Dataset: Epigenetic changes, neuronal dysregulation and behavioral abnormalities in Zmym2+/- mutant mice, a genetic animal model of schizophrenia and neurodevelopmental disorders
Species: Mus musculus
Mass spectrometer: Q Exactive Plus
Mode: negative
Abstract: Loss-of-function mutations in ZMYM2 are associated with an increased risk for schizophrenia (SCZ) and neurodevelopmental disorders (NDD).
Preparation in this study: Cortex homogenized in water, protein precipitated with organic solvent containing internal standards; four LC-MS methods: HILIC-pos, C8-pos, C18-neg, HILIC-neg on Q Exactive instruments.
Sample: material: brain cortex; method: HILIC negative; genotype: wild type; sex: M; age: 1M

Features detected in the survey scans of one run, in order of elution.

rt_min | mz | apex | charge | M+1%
8.51 | 122.976 | 5.5e5 | - | -
8.51 | 187.025 | 1.6e5 | 1 | 10
8.51 | 145.014 | 1.3e5 | - | -
8.52 | 94.981 | 1.4e6 | - | -
8.52 | 73.030 | 2.9e5 | 1 | 6
8.52 | 136.937 | 1.5e5 | - | -
8.53 | 205.036 | 9.1e5 | 1 | 7
8.53 | 155.947 | 1.1e6 | - | -
8.54 | 112.052 | 5.3e5 | - | -
8.55 | 130.087 | 1.8e5 | - | -
8.56 | 76.970 | 1.3e6 | - | -
8.57 | 96.970 | 1.1e6 | - | -
8.58 | 122.976 | 6.1e5 | - | -
8.58 | 141.017 | 5.4e5 | - | -
8.60 | 94.981 | 1.5e6 | - | -
8.60 | 129.020 | 1.5e5 | - | -
8.61 | 96.970 | 1.0e6 | - | -
8.61 | 141.017 | 5.4e5 | - | -
8.61 | 155.947 | 1.2e6 | - | -
8.61 | 122.976 | 5.8e5 | - | -
8.61 | 175.025 | 1.9e5 | - | -
8.61 | 96.976 | 2.0e5 | - | -
8.62 | 157.014 | 2.0e5 | - | -
8.64 | 122.976 | 5.0e5 | - | -
8.64 | 78.959 | 1.4e6 | - | -
8.64 | 155.947 | 1.1e6 | - | -
8.64 | 73.030 | 3.1e5 | 1 | 5
8.65 | 94.981 | 1.4e6 | - | -
8.65 | 76.970 | 1.4e6 | - | -
8.66 | 122.976 | 5.3e5 | - | -
8.66 | 186.974 | 3.3e5 | - | -
8.66 | 129.019 | 6.3e5 | - | -
8.66 | 85.030 | 5.6e5 | - | -
8.68 | 89.024 | 1.3e6 | - | -
8.69 | 85.030 | 1.1e6 | - | -
8.70 | 155.947 | 1.4e6 | - | -
8.70 | 125.025 | 1.9e5 | - | -
8.70 | 96.977 | 1.7e5 | - | -
8.72 | 76.970 | 1.5e6 | - | -
8.72 | 96.970 | 8.5e5 | - | -
8.72 | 89.024 | 1.3e6 | - | -
8.72 | 191.010 | 2.7e5 | - | -
8.73 | 73.030 | 3.0e5 | - | -
8.73 | 125.024 | 2.9e5 | - | -
8.74 | 94.981 | 1.4e6 | - | -
8.74 | 89.024 | 1.1e6 | - | -
8.75 | 101.024 | 1.6e5 | - | -
8.75 | 217.003 | 1.3e6 | - | -
8.75 | 147.030 | 7.1e5 | - | -
8.75 | 205.036 | 5.0e5 | 1 | 13
8.75 | 125.025 | 3.4e5 | - | -
8.75 | 190.763 | 2.9e5 | - | -
8.75 | 130.999 | 2.2e5 | - | -
8.75 | 88.012 | 2.2e5 | - | -
8.75 | 191.275 | 2.2e5 | - | -
8.76 | 154.999 | 4.7e5 | - | -
8.76 | 96.976 | 2.3e5 | - | -
8.76 | 228.976 | 1.3e5 | - | -
8.76 | 76.970 | 1.4e6 | - | -
8.77 | 78.959 | 1.2e6 | - | -
8.77 | 96.960 | 1.4e5 | - | -
8.78 | 130.087 | 2.1e5 | - | -
8.79 | 136.937 | 1.8e5 | - | -
8.79 | 218.007 | 1.3e5 | - | -
8.79 | 191.031 | 2.9e5 | - | -
8.79 | 174.993 | 1.5e5 | - | -
8.79 | 102.056 | 1.3e5 | - | -
8.79 | 76.970 | 1.3e6 | - | -
8.79 | 89.024 | 1.3e6 | - | -
8.80 | 73.030 | 3.0e5 | - | -
8.80 | 122.976 | 3.2e5 | - | -
8.81 | 78.959 | 1.1e6 | - | -
8.81 | 155.947 | 1.2e6 | - | -
8.81 | 168.963 | 1.7e5 | - | -
8.81 | 511.329 | 1.4e5 | - | -
8.82 | 76.970 | 1.4e6 | - | -
8.82 | 73.030 | 3.1e5 | - | -
8.83 | 226.987 | 4.1e5 | - | -
8.83 | 122.976 | 4.1e5 | - | -
8.84 | 96.960 | 1.4e5 | - | -
8.85 | 89.024 | 1.3e6 | - | -
8.86 | 136.937 | 1.7e5 | - | -
8.86 | 78.959 | 9.7e5 | - | -
8.86 | 117.019 | 3.1e5 | - | -
8.86 | 73.030 | 3.3e5 | 1 | 5
8.87 | 122.976 | 5.3e5 | - | -
8.89 | 76.970 | 1.5e6 | - | -
8.90 | 76.970 | 1.5e6 | - | -
8.90 | 96.970 | 5.8e5 | - | -
8.90 | 80.965 | 1.8e5 | - | -
8.90 | 172.966 | 1.3e5 | - | -
8.91 | 168.963 | 1.5e5 | - | -
8.91 | 141.017 | 5.0e5 | - | -
8.92 | 122.976 | 5.8e5 | - | -
8.92 | 121.030 | 1.7e5 | - | -
8.94 | 129.020 | 1.1e6 | - | -
8.94 | 152.987 | 9.7e5 | - | -
8.94 | 122.976 | 5.1e5 | - | -
8.94 | 85.030 | 1.3e6 | - | -
8.94 | 80.965 | 3.5e5 | - | -
8.95 | 73.030 | 2.8e5 | - | -
8.95 | 94.981 | 1.4e6 | - | -
8.95 | 130.087 | 2.2e5 | - | -
8.96 | 152.987 | 1.3e6 | - | -
8.97 | 94.981 | 1.5e6 | - | -
8.97 | 76.970 | 1.5e6 | - | -
8.97 | 155.947 | 1.4e6 | - | -
8.97 | 78.959 | 7.7e5 | - | -
8.97 | 172.950 | 1.3e5 | - | -
8.98 | 89.024 | 1.3e6 | - | -
8.98 | 136.937 | 1.7e5 | - | -
8.99 | 80.965 | 5.5e5 | - | -
8.99 | 122.976 | 5.3e5 | - | -
8.99 | 71.014 | 2.2e5 | - | -
9.00 | 94.981 | 1.4e6 | - | -
9.00 | 201.026 | 2.6e5 | - | -
9.00 | 76.970 | 1.5e6 | - | -
9.00 | 73.030 | 2.8e5 | - | -
9.03 | 76.970 | 1.4e6 | - | -
9.04 | 122.976 | 5.9e5 | - | -
9.04 | 130.087 | 1.8e5 | - | -
9.05 | 122.976 | 6.4e5 | - | -
9.05 | 73.030 | 3.0e5 | - | -
9.06 | 89.024 | 1.3e6 | - | -
9.06 | 121.030 | 1.8e5 | - | -
9.06 | 141.017 | 5.0e5 | 1 | 6
9.06 | 172.952 | 1.3e5 | - | -
9.07 | 155.947 | 1.5e6 | - | -
9.07 | 78.959 | 7.8e5 | - | -
9.07 | 172.951 | 1.7e5 | - | -
9.07 | 96.976 | 2.0e5 | - | -
9.07 | 96.960 | 1.5e5 | - | -
9.07 | 122.976 | 6.1e5 | - | -
9.08 | 80.965 | 1.4e5 | - | -
9.09 | 130.087 | 1.7e5 | - | -
9.09 | 89.024 | 1.4e6 | - | -
9.09 | 96.976 | 2.1e5 | - | -
9.10 | 121.030 | 1.5e5 | - | -
9.10 | 155.947 | 1.4e6 | - | -
9.10 | 73.030 | 2.7e5 | 1 | 5
9.11 | 94.981 | 1.4e6 | - | -
9.11 | 224.971 | 1.2e5 | - | -
9.13 | 155.947 | 1.4e6 | - | -
9.13 | 96.960 | 1.3e5 | - | -
9.13 | 172.966 | 1.3e5 | - | -
9.14 | 96.970 | 4.4e5 | - | -
9.14 | 172.950 | 1.3e5 | - | -
9.14 | 78.959 | 6.9e5 | - | -
9.14 | 94.981 | 1.4e6 | - | -
9.15 | 155.947 | 1.5e6 | - | -
9.15 | 136.937 | 2.0e5 | - | -
9.15 | 76.970 | 1.5e6 | - | -
9.16 | 133.014 | 1.4e5 | - | -
9.17 | 122.976 | 5.7e5 | - | -
9.18 | 89.024 | 1.3e6 | - | -
9.18 | 96.976 | 1.8e5 | - | -
9.18 | 96.960 | 1.5e5 | - | -
9.19 | 130.087 | 1.7e5 | - | -
9.21 | 155.947 | 1.5e6 | - | -
9.21 | 136.937 | 2.1e5 | - | -
9.21 | 121.030 | 1.6e5 | - | -
9.22 | 96.976 | 2.1e5 | - | -
9.23 | 78.959 | 5.8e5 | - | -
9.23 | 141.017 | 4.8e5 | - | -
9.23 | 96.970 | 4.3e5 | - | -
9.23 | 73.030 | 2.9e5 | - | -
9.23 | 172.951 | 1.5e5 | - | -
9.23 | 94.981 | 1.5e6 | - | -
9.24 | 136.937 | 2.0e5 | - | -
9.24 | 122.976 | 5.9e5 | - | -
9.25 | 121.030 | 1.7e5 | - | -
9.26 | 96.960 | 1.6e5 | - | -
9.26 | 76.970 | 1.3e6 | - | -
9.27 | 94.981 | 1.4e6 | - | -
9.28 | 172.951 | 1.5e5 | - | -
9.28 | 155.947 | 1.6e6 | - | -
9.29 | 96.960 | 1.7e5 | - | -
9.29 | 130.087 | 1.7e5 | - | -
9.30 | 172.951 | 1.4e5 | - | -
9.31 | 96.960 | 1.6e5 | - | -
9.32 | 89.024 | 1.4e6 | - | -
9.33 | 96.977 | 1.8e5 | - | -
9.34 | 76.970 | 1.5e6 | - | -
9.34 | 73.030 | 2.5e5 | - | -
9.35 | 136.937 | 1.8e5 | - | -
9.35 | 96.960 | 1.8e5 | - | -
9.35 | 122.976 | 5.9e5 | - | -
9.35 | 94.981 | 1.6e6 | - | -
9.36 | 155.947 | 1.6e6 | - | -
9.36 | 172.966 | 1.3e5 | - | -
9.36 | 96.960 | 1.8e5 | - | -
9.37 | 76.970 | 1.3e6 | - | -
9.37 | 73.030 | 2.5e5 | - | -
9.38 | 76.970 | 1.5e6 | - | -
9.38 | 78.959 | 4.7e5 | - | -
9.38 | 96.976 | 1.9e5 | - | -
9.39 | 172.950 | 1.3e5 | - | -
9.39 | 96.960 | 1.7e5 | - | -
9.39 | 172.966 | 1.6e5 | - | -
9.40 | 122.976 | 6.1e5 | - | -
